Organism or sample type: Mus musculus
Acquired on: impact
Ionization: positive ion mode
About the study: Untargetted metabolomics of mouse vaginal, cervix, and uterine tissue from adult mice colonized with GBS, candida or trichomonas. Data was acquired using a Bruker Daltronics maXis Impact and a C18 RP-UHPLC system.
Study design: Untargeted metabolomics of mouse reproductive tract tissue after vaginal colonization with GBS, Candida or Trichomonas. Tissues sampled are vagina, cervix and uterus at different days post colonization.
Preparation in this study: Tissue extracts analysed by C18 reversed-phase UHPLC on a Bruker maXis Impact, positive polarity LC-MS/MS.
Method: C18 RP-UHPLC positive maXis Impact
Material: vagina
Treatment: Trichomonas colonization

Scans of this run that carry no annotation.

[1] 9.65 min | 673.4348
158.9595	4
184.0700	14
226.9460	5
265.9558	5
311.2881	3
333.2007	4
334.2041	5
335.2114	6
339.2778	5
342.2950	3
352.8393	3
391.2343	3
592.4794	40
593.4872	20
594.4796	5
669.4625	6
670.3566	4
670.3915	4
670.4592	44
670.7527	4
671.0816	4
671.4653	35
673.4362	100

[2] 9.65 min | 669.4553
95.0840	2
226.9487	5
255.2334	2
333.1977	12
335.2036	3
342.2953	2
389.2244	4
422.8221	3
592.4785	21
593.4844	6
629.3612	2
644.4141	3
666.4437	2
669.4583	100

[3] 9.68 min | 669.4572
158.9632	4
226.9487	8
286.2314	3
333.1958	12
335.2161	4
337.2746	3
389.2280	3
420.8219	3
592.4803	26
593.4828	9
629.3615	4
644.0870	7
644.4216	6
645.0876	3
669.4581	100

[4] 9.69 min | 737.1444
226.9501	15
597.4819	9
669.4617	17
670.4699	9
671.4589	5
734.4590	7
734.7808	5
735.4525	9
735.5270	16
737.1441	100

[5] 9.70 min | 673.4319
129.9864	4
184.0673	8
265.9574	9
333.2001	7
592.4735	13
593.4876	4
644.4053	3
670.4558	33
671.4663	31
673.4340	100

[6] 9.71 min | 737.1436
226.9493	8
311.2501	9
597.4747	18
598.4879	4
669.4557	8
670.4501	5
733.5059	4
734.1127	5
734.3768	4
734.4716	7
735.4585	7
735.5216	13
737.1396	100

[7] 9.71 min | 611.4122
104.1041	4
184.0707	7
608.4573	5
609.3921	6
611.4101	100

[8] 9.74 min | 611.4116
184.0683	10
460.7964	4
608.4562	5
609.3969	4
609.4556	4
611.4131	100

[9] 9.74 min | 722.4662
146.9799	15
158.9595	5
226.9464	16
385.2630	6
422.8196	5
490.7982	6
491.8044	4
540.4645	26
540.7717	4
541.4062	4
541.4678	14
610.7305	4
664.4543	20
665.4564	10
673.4399	5
686.9354	4
719.4412	6
722.4635	100

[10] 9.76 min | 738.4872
95.0827	5
123.1147	5
135.1129	5
203.1738	10
219.2075	5
226.9464	7
237.2154	5
265.9581	7
311.2508	25
312.2504	9
330.2689	5
352.8283	5
361.2669	6
597.3846	6
597.4755	100
598.4762	36
599.4763	9
669.4485	5
673.5031	6
674.4871	8
735.5182	20
736.4559	6
736.4926	9
736.5381	8
736.8061	71

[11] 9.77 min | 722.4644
146.9782	6
158.9606	9
226.9482	13
243.9388	7
385.2651	8
490.8045	5
540.4656	28
541.4616	7
560.7929	4
664.4518	21
665.4576	6
719.4587	4
720.1185	4
722.4631	100

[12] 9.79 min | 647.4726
90.9751	3
226.9490	3
242.9193	4
308.9016	3
313.2656	2
330.8790	4
335.2117	10
391.2426	8
398.8652	4
490.8086	2
629.7459	3
644.0844	35
644.4164	54
644.6281	2
644.7512	30
645.0873	17
645.3589	2
645.4153	9
647.4720	100

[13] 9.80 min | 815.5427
184.0698	9
226.9496	2
812.4861	2
813.5076	3
815.5440	100

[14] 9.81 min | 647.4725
90.9752	2
158.9627	3
226.9478	1
240.9138	2
242.9240	2
308.8980	4
313.2719	2
330.8833	3
335.2127	9
336.2216	2
391.2376	6
392.2447	1
398.8689	3
422.8163	2
466.8607	2
472.7913	2
629.4042	3
644.0853	25
644.4172	43
644.7530	22
644.9728	1
645.0877	11
645.4246	8
647.4736	100

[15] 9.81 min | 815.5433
158.9655	1
184.0695	6
671.4857	1
761.4685	1
812.5026	2
813.5356	1
815.5455	100

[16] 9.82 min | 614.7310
226.9505	4
275.1623	4
390.8450	3
611.4030	7
611.9172	13
612.4073	5
614.7343	100

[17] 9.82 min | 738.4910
95.0819	5
203.1756	15
219.2060	6
226.9452	11
237.2188	11
265.9561	6
280.2608	7
311.2528	35
312.2588	5
330.2746	5
361.2602	5
401.9320	6
420.8096	6
459.2406	5
597.3521	6
597.4752	100
598.4742	45
599.4863	17
673.4908	14
674.4824	6
692.7829	5
693.4406	5
735.4988	10
736.4723	8
736.5317	7
736.8071	36

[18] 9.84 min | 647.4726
129.9875	2
164.9147	2
226.9455	4
308.9002	1
313.2603	1
330.8813	2
335.2127	8
336.2167	2
348.8922	2
376.8909	2
391.2379	4
392.2422	1
398.8669	3
416.8776	2
466.8471	1
644.0830	11
644.3377	2
644.4192	14
644.7486	8
645.0878	4
645.4390	3
647.4733	100

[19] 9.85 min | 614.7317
226.9499	4
320.8550	3
331.1754	3
362.8531	3
402.8065	3
611.4098	3
612.3948	3
613.1271	3
614.7330	100

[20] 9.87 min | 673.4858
129.9861	1
158.9618	2
184.0702	3
265.9547	5
335.2111	13
336.2176	4
391.2361	5
392.2427	2
670.4530	2
671.4604	3
671.9129	1
673.4854	100

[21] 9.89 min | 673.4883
90.9734	1
129.9851	2
158.9607	2
184.0716	2
265.9562	4
335.2142	14
336.2125	2
339.2765	3
352.8288	1
391.2374	8
392.2448	2
402.8423	1
649.0878	1
670.3918	1
670.4514	1
670.9376	1
671.4721	4
673.4870	100

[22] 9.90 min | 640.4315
145.0996	5
226.9464	8
240.9153	5
313.2688	4
322.8673	6
362.8472	4
388.8351	6
390.8462	12
430.8348	6
615.0676	9
615.3937	4
637.4268	6
638.7444	21
640.4313	100

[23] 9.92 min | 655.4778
158.9643	5
226.9497	4
319.2192	11
653.4185	18
653.6660	12
653.7557	5
653.9077	11
655.4766	100

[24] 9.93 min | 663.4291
158.9606	6
226.9496	7
660.3990	8
661.4536	11
663.4270	100

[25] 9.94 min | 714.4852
226.9483	5
227.1960	4
255.2278	96
256.2307	16
283.2578	100
284.2611	22
311.2832	5
312.2845	34
313.2880	8
330.8823	3
340.3134	30
341.3185	6
352.2744	11
380.3006	4
398.8685	3
420.8503	3
466.8498	3
540.7821	3
573.4758	12
574.4914	5
590.4987	15
645.4557	8
646.4603	5
693.1158	5
712.1196	3
712.4498	5
712.7947	4
714.4781	80

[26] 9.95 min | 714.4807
227.1953	6
255.2279	100
256.2310	21
283.2577	84
284.2610	17
311.2880	9
312.2851	28
313.2872	6
340.3133	35
341.3178	11
352.2748	8
380.3090	5
398.8661	4
420.8515	5
466.8603	4
573.4763	15
574.4755	5
590.4946	8
591.4935	4
645.4542	10
646.4559	5
692.7736	6
693.1093	5
693.4470	3
712.1205	6
712.4582	5
712.8062	4
714.4799	83

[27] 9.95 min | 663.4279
90.9775	3
158.9625	5
226.9462	7
252.8711	3
320.8535	3
461.2845	3
660.3846	5
660.4113	6
661.3997	7
661.4610	5
663.4306	100

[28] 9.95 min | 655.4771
226.9487	5
252.8765	5
375.2330	4
376.2511	6
629.7034	5
629.7399	5
653.4146	12
653.6606	12
653.9141	16
655.4752	100

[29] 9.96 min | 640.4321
145.1021	5
226.9479	7
293.2033	4
322.8605	10
333.1996	4
388.8358	5
390.8475	15
430.8379	7
480.8174	4
528.7922	6
620.3839	4
638.7400	7
640.4338	100

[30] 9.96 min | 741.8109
226.9486	9
265.9547	10
311.2561	5
597.4769	12
598.4709	7
671.4666	20
672.4819	10
673.4836	13
739.4866	6
741.8090	100

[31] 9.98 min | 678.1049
90.9753	6
158.9608	7
264.2624	7
384.7957	6
452.7813	5
634.4103	5
674.4954	8
675.4127	19
675.4925	8
676.4169	7
678.1037	100

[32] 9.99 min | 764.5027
158.9618	8
203.1709	6
218.9126	5
226.9443	9
337.2676	22
341.2949	6
621.4665	9
622.4819	5
623.4904	100
624.4948	34
625.4990	8
719.4433	8
741.4750	25
741.8119	17
742.1232	6
742.8110	6
743.1526	9

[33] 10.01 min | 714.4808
226.9474	15
255.2274	25
283.2550	21
308.8974	5
312.2842	8
330.8834	10
340.3146	8
348.8904	7
398.8713	12
416.8747	9
420.8505	5
466.8552	15
490.8030	8
552.7553	7
573.4744	45
574.4747	16
645.4564	10
646.4513	7
693.1213	6
712.0483	6
712.1267	78
712.4641	100
712.7947	51
714.4791	31

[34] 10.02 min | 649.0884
158.9604	6
164.9192	4
226.9471	18
240.9117	6
243.9358	4
280.9021	3
293.2026	4
317.2070	7
330.8750	6
333.1965	4
348.8865	6
373.2236	4
398.8651	5
422.8152	3
645.4551	12
646.4570	14
647.4666	11
649.0895	100

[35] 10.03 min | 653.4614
158.9611	5
226.9487	5
242.9220	1
243.9388	2
317.2025	17
318.2004	1
337.2701	1
373.2297	8
374.2377	2
634.0821	4
634.4012	1
650.0859	2
650.7520	1
651.4290	3
653.4622	100

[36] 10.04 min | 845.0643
184.0696	2
226.9443	3
819.8408	2
820.1944	3
841.5594	2
843.5617	7
845.0651	100

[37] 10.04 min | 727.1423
158.9598	5
184.0697	11
226.9482	12
388.8455	8
430.8314	5
498.8284	6
540.4729	5
664.4498	6
723.5203	9
724.5439	6
725.5260	7
727.1374	100

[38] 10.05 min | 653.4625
90.9764	5
158.9622	6
226.9458	9
243.9350	2
317.2025	19
318.2063	2
337.2666	4
338.2713	1
373.2298	5
374.2260	2
422.8241	1
490.7962	2
491.3611	1
540.7753	2
634.0774	3
634.4192	2
650.0903	3
650.4296	3
650.7393	2
651.4297	3
653.4614	100

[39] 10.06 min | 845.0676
184.0707	5
226.9418	3
389.2494	2
480.8063	2
548.8062	3
616.7745	2
684.7826	2
820.1739	2
843.5613	4
845.0698	100

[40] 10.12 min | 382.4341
90.9742	4
107.9640	5
130.1565	4
382.4357	100

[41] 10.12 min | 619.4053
164.9199	7
226.9482	4
287.9442	4
291.9307	4
331.9535	10
349.9596	4
351.9465	7
352.9328	4
373.9608	4
393.9617	15
413.9716	10
415.9655	9
455.9778	12
457.9810	7
475.9836	14
477.9837	32
539.9925	91
541.0005	4
558.0054	32
617.4377	5
619.4064	100

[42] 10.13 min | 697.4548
90.9755	4
158.9606	5
184.0713	4
226.9476	18
283.2612	4
342.2940	7
370.3222	10
425.2576	3
620.5086	100
621.4346	5
621.5138	34
622.5175	5
697.4535	74

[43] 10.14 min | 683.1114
129.9850	5
158.9632	11
216.9144	4
226.9493	12
668.1738	4
679.4519	9
680.4531	8
680.9516	4
681.4887	6
683.1102	100

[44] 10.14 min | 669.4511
90.9765	4
129.9863	5
158.9590	10
226.9477	25
265.9578	5
333.1929	10
389.2254	5
667.9128	4
669.4529	100

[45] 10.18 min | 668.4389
90.9763	8
158.9626	26
226.9476	49
265.9578	7
330.8768	7
352.8288	6
665.4243	6
668.4359	100

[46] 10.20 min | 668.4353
158.9609	14
226.9478	26
311.2830	5
330.8809	5
352.8288	4
437.8491	4
668.4358	100

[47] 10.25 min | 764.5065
109.0984	4
120.9644	5
158.9584	5
164.0065	7
216.9183	11
226.9476	19
313.2687	4
354.2781	4
385.2672	4
599.4916	5
621.4781	8
623.3804	4
623.4935	100
624.4941	37
625.4932	9
719.4488	5
760.8207	15
761.1657	14
761.4955	20
761.8248	15
762.4878	9
762.8159	10

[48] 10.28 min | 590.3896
158.9600	1
175.1284	1
252.8703	3
322.8641	2
366.9500	2
390.8481	2
438.2848	1
587.5360	14
588.5414	5
590.3892	100

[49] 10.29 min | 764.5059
91.0503	3
93.0702	3
107.0852	4
109.0996	4
119.0819	4
121.1004	4
158.9627	5
163.1459	3
164.0035	4
197.1318	3
216.9200	8
226.9493	20
239.2338	7
313.2709	9
354.2732	4
362.9203	3
385.2677	6
621.4675	4
623.2751	3
623.4921	100
624.4938	50
625.4987	13
746.1467	7
760.7737	3
760.8279	8
761.1626	14
761.4953	11
762.4974	7

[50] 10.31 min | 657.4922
216.9241	5
226.9456	6
319.2187	15
375.2462	5
653.7564	10
654.1016	32
654.4300	34
654.7762	5
654.8868	5
655.4774	77
657.4944	100

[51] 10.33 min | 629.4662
90.9768	3
158.9612	3
218.9178	4
226.9456	7
308.9040	2
317.2048	13
318.2075	2
319.2155	3
373.2317	6
374.2296	3
402.8148	2
558.4698	4
559.4757	2
589.4297	3
627.4138	2
629.4617	100
